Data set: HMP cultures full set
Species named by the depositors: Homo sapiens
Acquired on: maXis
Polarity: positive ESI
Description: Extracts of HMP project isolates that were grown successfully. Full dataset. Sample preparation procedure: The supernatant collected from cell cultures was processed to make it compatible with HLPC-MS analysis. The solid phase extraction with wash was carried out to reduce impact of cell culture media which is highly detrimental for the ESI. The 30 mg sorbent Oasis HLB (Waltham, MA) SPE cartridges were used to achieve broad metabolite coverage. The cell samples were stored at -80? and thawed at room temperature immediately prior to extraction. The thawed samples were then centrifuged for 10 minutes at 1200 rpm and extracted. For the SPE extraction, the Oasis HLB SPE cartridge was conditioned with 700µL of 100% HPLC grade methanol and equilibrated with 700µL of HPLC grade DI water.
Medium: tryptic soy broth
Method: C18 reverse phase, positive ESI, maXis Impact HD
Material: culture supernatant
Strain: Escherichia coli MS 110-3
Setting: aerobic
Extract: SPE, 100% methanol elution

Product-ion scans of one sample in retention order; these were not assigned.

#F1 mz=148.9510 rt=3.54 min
mz,intensity
93.9853,76
96.9781,82
97.9728,99
105.0170,130
120.9666,257
148.9510,999

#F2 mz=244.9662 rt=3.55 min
mz,intensity
98.0076,142
120.0165,174
124.0236,166
143.0518,96
159.9627,106
190.9172,99
219.9387,85
223.8388,135
229.9857,85
244.9650,999

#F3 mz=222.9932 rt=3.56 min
mz,intensity
84.9111,126
104.9809,64
120.9660,123
134.9723,73
148.9508,999
167.9523,79
176.9692,495
177.8980,67
188.9552,76
189.9760,88

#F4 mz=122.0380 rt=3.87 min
mz,intensity
79.0109,51
102.9885,40
105.0180,999
106.0211,104
122.0364,105

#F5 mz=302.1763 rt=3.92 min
mz,intensity
106.0346,121
204.9301,82
241.1660,74
256.7714,86
258.1584,86
274.7633,67
277.0054,74
285.1716,98
286.0019,110
302.1747,999

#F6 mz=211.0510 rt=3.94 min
mz,intensity
96.0304,68
109.9783,91
131.8662,153
138.0641,91
152.9910,68
154.0043,62
192.9532,68
198.9748,77
208.9986,99
211.0515,999

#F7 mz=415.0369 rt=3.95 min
mz,intensity
83.0048,34
107.0320,65
110.9948,41
119.0284,999
120.0321,144
135.0187,192
136.0198,38

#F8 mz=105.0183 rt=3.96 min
mz,intensity
79.0109,224
103.0041,163
105.0180,999

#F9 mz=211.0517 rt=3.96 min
mz,intensity
86.0513,220
98.0069,107
130.9429,61
138.0337,55
148.9566,57
154.0018,57
183.0716,59
186.9595,49
200.9214,53
211.0529,999

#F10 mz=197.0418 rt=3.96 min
mz,intensity
74.8895,85
98.0135,94
100.0263,79
154.0078,130
166.9312,64
167.9969,139
169.0621,70
180.0184,91
183.9188,85
197.0397,999

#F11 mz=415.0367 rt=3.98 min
mz,intensity
98.9297,57
107.0329,192
110.9895,82
119.0294,999
120.0327,114
135.0178,237
215.9608,63
284.9760,94
300.7029,57
415.0370,59

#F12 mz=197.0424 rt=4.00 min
mz,intensity
85.0304,59
86.0528,63
98.0134,115
127.0246,63
137.0382,70
151.9054,79
152.0382,68
168.9908,68
169.0627,127
197.0420,999

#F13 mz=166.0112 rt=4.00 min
mz,intensity
84.9152,311
91.0089,100
102.9184,128
120.0235,999
121.0267,208
125.9272,88
139.0615,225
143.9273,151
161.9379,154
166.0128,180

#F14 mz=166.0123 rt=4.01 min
mz,intensity
84.9158,215
102.9203,93
103.0028,102
106.9929,46
120.0233,999
121.0188,57
130.9890,46
141.9786,41
143.9319,45
166.0134,244

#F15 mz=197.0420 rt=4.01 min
mz,intensity
74.8899,108
98.0076,170
117.8881,97
124.0595,195
144.9736,83
155.0082,79
158.8880,101
169.0585,209
182.9332,76
197.0426,999

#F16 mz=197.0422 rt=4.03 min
mz,intensity
93.9818,56
98.0128,37
100.8853,41
110.0032,45
140.9316,55
169.0594,195
172.9223,52
174.8943,53
174.9628,48
197.0425,999

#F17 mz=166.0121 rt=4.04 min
mz,intensity
84.9152,281
95.0369,67
103.0038,85
120.0256,999
125.9284,61
131.9737,54
136.9925,57
143.9363,115
149.0011,69
166.0120,165

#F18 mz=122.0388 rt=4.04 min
mz,intensity
79.0100,102
80.9292,43
96.9812,34
103.0029,69
105.0188,999
106.0203,84
122.0396,260

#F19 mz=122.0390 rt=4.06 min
mz,intensity
79.0128,71
105.0187,999
106.0222,130
122.0398,238

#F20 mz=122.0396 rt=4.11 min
mz,intensity
79.0171,81
95.0019,36
103.0064,52
105.0189,999
106.0208,101
122.0407,280

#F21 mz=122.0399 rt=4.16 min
mz,intensity
79.0128,46
104.9833,56
105.0194,999
106.0247,103
122.0407,240

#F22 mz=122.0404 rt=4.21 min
mz,intensity
77.0014,33
79.0149,58
103.0052,39
105.0196,999
106.0232,122
122.0402,353

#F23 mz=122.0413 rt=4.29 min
mz,intensity
77.0042,37
79.0134,71
105.0202,999
106.0230,117
122.0427,249

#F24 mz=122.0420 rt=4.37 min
mz,intensity
105.0218,999
106.0245,141
122.0431,347

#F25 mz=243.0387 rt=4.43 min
mz,intensity
84.0080,83
120.0304,53
148.0114,83
155.0042,55
172.9383,58
183.9445,68
192.8056,63
203.0353,53
214.9349,60
243.0387,999

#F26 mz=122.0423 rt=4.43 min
mz,intensity
79.0163,46
105.0214,999
106.0233,105
122.0437,115

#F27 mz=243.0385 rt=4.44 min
mz,intensity
93.0232,64
117.9454,61
120.9442,70
123.0587,61
134.9667,122
160.8932,84
201.8860,75
214.9290,90
216.8721,81
243.0409,999

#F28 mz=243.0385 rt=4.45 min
mz,intensity
101.9063,55
117.9090,74
197.0508,65
214.9354,148
218.9310,86
231.0017,89
243.0369,999

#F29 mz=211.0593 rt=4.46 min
mz,intensity
86.0552,254
90.8606,47
98.0162,107
114.0382,49
134.8853,98
140.0860,57
154.0198,68
183.0721,137
185.8868,47
211.0601,999

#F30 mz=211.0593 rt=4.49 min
mz,intensity
86.0558,225
98.0160,53
104.9637,41
138.0698,50
165.0504,44
177.9596,44
183.0733,81
189.9548,49
194.0407,69
211.0609,999
